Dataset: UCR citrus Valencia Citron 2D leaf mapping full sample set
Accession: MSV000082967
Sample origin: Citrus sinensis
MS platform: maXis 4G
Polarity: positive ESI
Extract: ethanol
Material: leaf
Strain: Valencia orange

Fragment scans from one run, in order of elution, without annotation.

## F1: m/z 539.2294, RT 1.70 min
70-100%:
539.2273
10-30%:
178.0544 / 377.1767
0-10%:
119.0808 / 123.1153 / 151.0413 / 153.0596 / 177.0492 / 223.0977 / 242.0057 / 355.8962 / 377.2195 / 464.1697 / 537.2678

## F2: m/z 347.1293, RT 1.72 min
70-100%:
347.1285
10-30%:
305.9950
0-10%:
102.9461 / 109.0273 / 117.0311 / 134.0436 / 137.0596 / 169.0942 / 171.0949 / 174.9673 / 230.0246 / 282.9760 / 289.1305 / 294.1908

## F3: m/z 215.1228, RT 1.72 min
70-100%:
215.1206
10-30%:
84.9576 / 105.0324 / 125.0918
0-10%:
155.9699

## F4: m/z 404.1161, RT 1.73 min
70-100%:
177.0519
10-30%:
145.0257 / 162.0194 / 174.0931 / 259.1064
0-10%:
117.0308 / 163.0215 / 178.0536 / 179.0473 / 184.1502 / 249.0731 / 269.0364 / 285.1228

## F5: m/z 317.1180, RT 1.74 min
70-100%:
105.0317
10-30%:
102.0271 / 106.0348 / 149.0586 / 154.9330 / 161.0096 / 171.1004 / 213.0589 / 234.0906 / 253.0945 / 259.0969 / 283.1023 / 298.0630 / 301.1112

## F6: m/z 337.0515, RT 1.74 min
70-100%:
337.0498
10-30%:
84.0410 / 84.0802 / 228.0880 / 229.0718 / 301.1245 / 335.1653
0-10%:
124.0743 / 124.9902 / 266.9860 / 317.1019

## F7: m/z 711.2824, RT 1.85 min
70-100%:
367.1393
10-30%:
177.0528 / 206.1253 / 223.1136 / 263.1266 / 264.1270 / 273.0872 / 626.7104
0-10%:
128.0000 / 164.0637 / 324.1127 / 353.0482 / 387.0510 / 442.0242

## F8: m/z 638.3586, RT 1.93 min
70-100%:
459.2827 / 638.3506
30-70%:
89.0586 / 636.2884
10-30%:
131.0672 / 133.0840 / 149.0949 / 177.0512 / 219.1270 / 259.1223 / 287.1623 / 353.1107 / 460.2944 / 635.1930

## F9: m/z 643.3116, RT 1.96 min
70-100%:
643.3149
10-30%:
81.0327 / 133.0854 / 171.0600 / 177.0608 / 223.0915 / 248.0955 / 265.1570 / 277.0529 / 321.1015 / 389.9980 / 421.0702 / 441.0514 / 629.1099

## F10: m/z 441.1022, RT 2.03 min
70-100%:
193.0468
10-30%:
178.0238 / 194.0478
0-10%:
109.0280 / 133.0280 / 231.0506

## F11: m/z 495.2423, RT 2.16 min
70-100%:
495.2415
30-70%:
289.0533
10-30%:
290.0551
0-10%:
149.0925 / 150.1008 / 166.0126 / 166.0878 / 245.0638 / 256.0913 / 311.1546 / 320.1208 / 360.2216 / 437.2325 / 460.2292

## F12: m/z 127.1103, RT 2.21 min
70-100%:
109.0988
10-30%:
110.1031 / 127.1105

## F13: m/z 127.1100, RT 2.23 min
70-100%:
109.0988
30-70%:
127.1104
10-30%:
110.1033

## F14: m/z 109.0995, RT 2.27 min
70-100%:
109.0996
10-30%:
87.0040
0-10%:
77.0011 / 81.0660 / 96.0085 / 99.0127

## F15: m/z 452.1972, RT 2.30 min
70-100%:
452.1985
10-30%:
136.0713 / 146.0596 / 157.0965 / 167.1083 / 177.0507 / 182.0796 / 311.1483 / 409.1821 / 429.1975 / 429.6962
0-10%:
85.0262 / 262.1018 / 286.0917

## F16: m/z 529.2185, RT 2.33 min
70-100%:
529.2173
30-70%:
177.0527
10-30%:
145.0273 / 339.1055 / 526.2957
0-10%:
121.0969 / 134.0639 / 178.0587 / 191.1159 / 290.0209 / 368.1191 / 385.0699 / 518.4980 / 527.1412

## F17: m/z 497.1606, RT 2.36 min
70-100%:
497.1662
10-30%:
99.0420 / 105.0613 / 129.0552 / 135.1153 / 140.0654 / 148.9980 / 154.9967 / 176.0414 / 198.0746 / 221.0797 / 229.0360 / 311.1345 / 494.1517

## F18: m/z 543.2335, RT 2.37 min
70-100%:
543.2297
10-30%:
115.0513 / 116.0624 / 145.0264 / 160.0670 / 162.0565 / 171.0048 / 173.1290 / 177.0517 / 201.0530 / 217.0329 / 236.1161 / 287.1697 / 502.1421

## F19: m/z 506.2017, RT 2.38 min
70-100%:
326.1393
30-70%:
177.0521 / 327.1397
10-30%:
145.0276 / 145.0651 / 177.0205 / 178.0576 / 216.0540 / 278.0908 / 327.0913 / 364.9100 / 371.1460 / 383.1172 / 503.1167

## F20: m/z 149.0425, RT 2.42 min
70-100%:
149.0451
10-30%:
75.0262 / 122.0110 / 130.0059 / 130.0575

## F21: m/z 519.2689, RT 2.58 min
70-100%:
519.2659
10-30%:
91.0386 / 93.0673 / 160.0752 / 161.0777 / 182.0888 / 191.1134 / 297.1709 / 498.4968
0-10%:
146.0543 / 238.0857 / 252.1313 / 476.2358 / 507.5121

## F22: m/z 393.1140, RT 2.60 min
70-100%:
393.1173
10-30%:
93.0673 / 101.0581 / 111.0809 / 167.0342 / 265.1649
0-10%:
145.0623 / 151.1148 / 253.1131 / 263.0204 / 285.0863 / 294.1296 / 310.0221 / 377.1191

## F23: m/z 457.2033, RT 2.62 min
70-100%:
457.2044
0-10%:
74.9743 / 160.0730 / 163.0616 / 169.0851 / 177.0489 / 200.0823 / 209.1562 / 236.1030 / 241.0431 / 262.0570 / 299.1268 / 322.0518 / 417.0042

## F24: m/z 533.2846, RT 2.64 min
70-100%:
533.2881
10-30%:
137.0910 / 158.0405 / 160.0747 / 175.0360 / 177.0497 / 206.0448 / 212.1063 / 234.9711 / 267.0961 / 309.1137 / 331.1340 / 339.2534 / 386.1798

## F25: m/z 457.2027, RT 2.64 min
70-100%:
457.2063
10-30%:
176.1058 / 176.9855 / 207.9873 / 265.0559 / 299.1121 / 405.1294 / 432.1313
0-10%:
133.0615 / 210.1143 / 263.1045 / 314.0732 / 363.2285 / 455.1855

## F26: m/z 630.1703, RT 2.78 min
70-100%:
303.0863
30-70%:
153.0161 / 476.1148 / 630.1732
10-30%:
177.0517 / 304.0877 / 328.0509 / 341.0290 / 359.0409 / 377.0569 / 449.1424 / 465.1421 / 477.1241 / 483.1082

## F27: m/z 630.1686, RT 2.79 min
70-100%:
303.0869
30-70%:
153.0174 / 301.0678 / 375.0402 / 476.1148 / 630.1680
10-30%:
129.0497 / 258.0512 / 286.0465 / 304.0836 / 331.0977 / 359.0464 / 465.1348 / 466.1462

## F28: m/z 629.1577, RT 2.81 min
70-100%:
301.0671
30-70%:
286.0504 / 303.0865 / 393.0457
10-30%:
137.0600 / 153.0185 / 258.0461 / 287.0498 / 302.0782 / 342.0435 / 375.0347 / 377.0485 / 449.1357 / 609.1769

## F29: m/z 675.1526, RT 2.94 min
70-100%:
675.1442
30-70%:
329.0799 / 353.0264
10-30%:
347.0747 / 368.0504 / 369.0454 / 587.1357 / 654.2195 / 658.2538 / 673.2659
0-10%:
271.0765 / 355.0590 / 401.9883 / 547.6049

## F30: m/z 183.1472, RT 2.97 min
70-100%:
156.1355 / 183.1480
10-30%:
159.9655
0-10%:
88.9281 / 107.9490 / 125.9587 / 140.0472 / 141.9563 / 157.1386 / 162.0080
